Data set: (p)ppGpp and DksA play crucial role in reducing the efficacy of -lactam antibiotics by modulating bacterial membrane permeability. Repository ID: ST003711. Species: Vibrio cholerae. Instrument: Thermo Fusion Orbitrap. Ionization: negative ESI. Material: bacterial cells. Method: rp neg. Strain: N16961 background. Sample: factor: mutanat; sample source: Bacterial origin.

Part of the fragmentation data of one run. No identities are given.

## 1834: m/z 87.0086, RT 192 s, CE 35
<pre>
  [56.830 81]
  [59.306 83]
  [59.793 100]
  [60.946 93]
  [62.788 86]
  [85.443 87]
</pre>

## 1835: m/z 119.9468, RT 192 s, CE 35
<pre>
  [61.988 100]
  [66.105 13]
  [69.691 16]
  [92.503 15]
  [101.743 13]
  [116.968 16]
</pre>

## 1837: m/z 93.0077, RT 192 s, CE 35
<pre>
  [52.171 77]
  [71.309 100]
  [73.413 91]
  [85.247 87]
  [88.387 90]
  [88.966 92]
</pre>

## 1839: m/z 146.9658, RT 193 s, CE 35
<pre>
  [61.988 100]
</pre>

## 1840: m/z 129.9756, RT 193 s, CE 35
<pre>
  [53.514 2]
  [56.203 2]
  [59.367 2]
  [61.988 100]
  [63.686 2]
  [72.132 2]
  [82.369 2]
  [90.696 2]
  [91.050 2]
  [94.837 2]
  [97.742 2]
  [105.328 2]
</pre>

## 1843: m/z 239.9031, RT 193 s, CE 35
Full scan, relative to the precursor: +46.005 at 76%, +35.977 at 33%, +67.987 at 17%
<pre>
  [53.802 28]
  [55.203 30]
  [69.752 24]
  [112.590 27]
  [121.063 27]
  [123.152 29]
  [170.456 30]
  [173.543 100]
  [212.508 35]
  [224.250 31]
</pre>

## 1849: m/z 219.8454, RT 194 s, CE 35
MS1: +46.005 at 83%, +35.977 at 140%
<pre>
  [54.084 47]
  [129.867 100]
  [133.820 52]
</pre>

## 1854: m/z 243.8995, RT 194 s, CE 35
<pre>
  [61.988 100]
  [109.941 10]
  [149.983 10]
  [197.905 14]
  [235.878 8]
</pre>

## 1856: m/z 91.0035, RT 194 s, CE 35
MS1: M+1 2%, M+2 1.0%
<pre>
  [51.524 86]
  [57.302 90]
  [66.295 100]
  [70.293 82]
  [72.993 92]
  [77.178 99]
  [78.852 96]
  [79.493 95]
</pre>

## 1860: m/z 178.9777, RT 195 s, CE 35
<pre>
  [67.964 13]
  [90.998 94]
  [94.993 13]
  [108.847 13]
  [134.988 100]
</pre>

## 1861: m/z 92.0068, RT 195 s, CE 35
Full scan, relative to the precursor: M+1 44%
<pre>
  [53.323 75]
  [57.444 82]
  [57.917 92]
  [65.014 95]
  [70.743 88]
  [72.636 85]
  [76.555 100]
  [80.074 78]
  [83.516 92]
</pre>

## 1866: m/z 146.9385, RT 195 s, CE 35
<pre>
  [61.988 100]
</pre>
